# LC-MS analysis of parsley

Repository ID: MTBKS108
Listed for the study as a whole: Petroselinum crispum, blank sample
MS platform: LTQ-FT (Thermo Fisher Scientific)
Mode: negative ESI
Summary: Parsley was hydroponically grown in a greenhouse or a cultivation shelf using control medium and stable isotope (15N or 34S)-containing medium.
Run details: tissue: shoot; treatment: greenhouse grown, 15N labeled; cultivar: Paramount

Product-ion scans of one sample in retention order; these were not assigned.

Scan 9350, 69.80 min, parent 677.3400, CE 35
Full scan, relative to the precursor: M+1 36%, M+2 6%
main peaks (>10%): 305.3371 477.1465 583.2520 592.8901 617.2114 623.3579 631.2676 638.8076 653.9657 658.9862

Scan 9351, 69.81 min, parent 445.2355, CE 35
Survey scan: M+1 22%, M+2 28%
main peaks (>10%): 277.2204 | other peaks (<10%): 381.0641 401.2562 427.1721

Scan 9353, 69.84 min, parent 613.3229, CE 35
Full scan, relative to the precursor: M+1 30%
main peaks (>10%): 595.2950 | other peaks (<10%): 211.2189 359.4227 447.2513 569.3562

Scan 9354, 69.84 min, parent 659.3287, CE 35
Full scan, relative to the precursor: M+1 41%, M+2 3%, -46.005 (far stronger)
main peaks (>10%): 465.2242 543.4838 555.0849 595.2066 613.0622 615.0132 616.7308 625.3742 627.0973 641.3654

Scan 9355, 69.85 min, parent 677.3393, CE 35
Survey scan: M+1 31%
main peaks (>10%): 210.9006 291.0435 533.3895 557.3387 592.8137 623.3943 633.1684 641.2839 645.3300 659.3083

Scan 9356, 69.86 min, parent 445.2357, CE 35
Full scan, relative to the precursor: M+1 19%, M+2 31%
main peaks (>10%): 277.2484 | other peaks (<10%): 166.9660 381.0763

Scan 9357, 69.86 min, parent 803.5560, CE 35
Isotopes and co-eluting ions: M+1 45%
main peaks (>10%): 743.0436 743.6439 | other peaks (<10%): 472.5444 547.3715 719.1595 757.2495 757.9375 759.0720 785.4276 786.3337

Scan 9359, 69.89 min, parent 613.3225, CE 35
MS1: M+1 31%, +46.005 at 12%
main peaks (>10%): 595.3478 | other peaks (<10%): 211.2105 359.3590 377.4570 447.1664 569.3812

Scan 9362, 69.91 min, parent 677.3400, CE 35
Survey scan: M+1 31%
main peaks (>10%): 494.3366 593.5569 612.9748 623.2665 630.8372 645.3729 654.3818 657.1885 659.2031 660.5062

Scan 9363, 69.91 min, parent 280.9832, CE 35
main peaks (>10%): 235.0428 236.9492 240.7705 253.1487 263.1158 265.0287 | other peaks (<10%): 196.1278 221.1564 232.8263 261.0136

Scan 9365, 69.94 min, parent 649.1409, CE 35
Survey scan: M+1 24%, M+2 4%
main peaks (>10%): 605.2451 | other peaks (<10%): 589.2700 595.3171 613.1987

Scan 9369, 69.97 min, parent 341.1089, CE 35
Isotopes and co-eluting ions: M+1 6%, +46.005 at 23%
main peaks (>10%): 112.9858 118.9921 142.9404 160.9990 179.0370 295.2147 297.2282 323.1153 325.2576 | other peaks (<10%): 326.2443

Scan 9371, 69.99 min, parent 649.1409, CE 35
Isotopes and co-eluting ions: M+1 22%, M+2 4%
main peaks (>10%): 595.3769 605.2149 | other peaks (<10%): 588.5805 603.0289 630.5447

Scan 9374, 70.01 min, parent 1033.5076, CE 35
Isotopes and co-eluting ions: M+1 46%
main peaks (>10%): 309.1368 703.6541 1015.4486 | other peaks (<10%): 308.0674 354.9651 901.3877 903.4524 904.8667 971.4535 997.9536

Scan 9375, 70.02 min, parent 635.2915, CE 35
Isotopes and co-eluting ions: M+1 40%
main peaks (>10%): 257.1450 275.0818 284.1613 299.1710 359.2434 575.2215 593.2270 | other peaks (<10%): 180.9612 213.2341 545.2855

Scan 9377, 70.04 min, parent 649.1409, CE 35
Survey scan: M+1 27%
main peaks (>10%): 605.1313 | other peaks (<10%): 595.3770 602.3919 613.2952 627.3471 631.3391

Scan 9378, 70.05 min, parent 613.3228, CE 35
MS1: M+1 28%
main peaks (>10%): 596.3221 | other peaks (<10%): 211.0965 212.0510 360.3333 447.1413 448.2094 570.3990

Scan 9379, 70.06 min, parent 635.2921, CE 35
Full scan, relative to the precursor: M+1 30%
main peaks (>10%): 257.1089 275.1276 284.0773 299.0649 359.2949 593.2674 | other peaks (<10%): 340.9176 575.2351 591.2105 617.0171

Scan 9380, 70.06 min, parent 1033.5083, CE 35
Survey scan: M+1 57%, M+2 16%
main peaks (>10%): 309.0265 865.2529 957.0300 1015.1942 | other peaks (<10%): 565.5087 683.6215 703.3967 905.0112 915.5247 987.2697

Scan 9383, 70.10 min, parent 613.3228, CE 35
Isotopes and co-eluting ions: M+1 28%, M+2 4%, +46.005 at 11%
main peaks (>10%): 596.3336 | other peaks (<10%): 211.2107 359.2098 360.1851 448.2405 570.3530

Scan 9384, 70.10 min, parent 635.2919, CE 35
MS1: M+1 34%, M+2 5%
main peaks (>10%): 257.0989 275.1455 299.2040 359.3566 575.3442 593.1600 | other peaks (<10%): 181.1027 284.0883 591.3901 617.0632

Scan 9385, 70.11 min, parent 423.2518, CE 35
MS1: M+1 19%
main peaks (>10%): 255.2552

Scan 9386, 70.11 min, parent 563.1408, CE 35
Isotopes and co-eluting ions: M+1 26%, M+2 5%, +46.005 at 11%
main peaks (>10%): 269.0255 431.0950 | other peaks (<10%): 311.0560 443.2532

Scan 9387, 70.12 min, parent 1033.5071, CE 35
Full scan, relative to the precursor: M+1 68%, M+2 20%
main peaks (>10%): 309.1984 1015.3862 | other peaks (<10%): 587.3493 635.1234 649.1096 802.3275 914.9518 957.3676 1005.1780 1012.6987

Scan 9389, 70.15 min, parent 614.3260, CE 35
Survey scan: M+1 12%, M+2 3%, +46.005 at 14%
main peaks (>10%): 596.4020 | other peaks (<10%): 211.1759 359.4166 360.3509 448.2134 570.3702

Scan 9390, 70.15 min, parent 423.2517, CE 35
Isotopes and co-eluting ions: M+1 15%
main peaks (>10%): 167.0423 185.0759 275.1767 335.3007 363.2594 378.9650 391.2992 403.1004 405.1831 407.4114

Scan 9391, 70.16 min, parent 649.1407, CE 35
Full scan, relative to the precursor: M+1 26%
main peaks (>10%): 473.5192 595.1618 604.3672 606.3033 613.2891 | other peaks (<10%): 569.4945 587.5686 596.2001 605.5466 631.2856

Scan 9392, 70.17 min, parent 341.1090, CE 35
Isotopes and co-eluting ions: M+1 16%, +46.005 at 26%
main peaks (>10%): 113.0614 160.9673 178.9834 323.2375 | other peaks (<10%): 119.0096 125.0706 142.9686 280.9981 296.9881 325.3385

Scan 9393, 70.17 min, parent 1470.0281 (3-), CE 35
main peaks (>10%): 1309.4546 1323.6130 1438.7849 1440.3112 1444.6262 1445.2688 1448.3572 1448.9635 1454.6055 1964.6765

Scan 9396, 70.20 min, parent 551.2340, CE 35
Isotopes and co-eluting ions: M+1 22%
main peaks (>10%): 257.0664 291.1063 309.1161 507.3040 | other peaks (<10%): 213.2020 275.0098 455.2328 473.2986 517.1742 533.3534
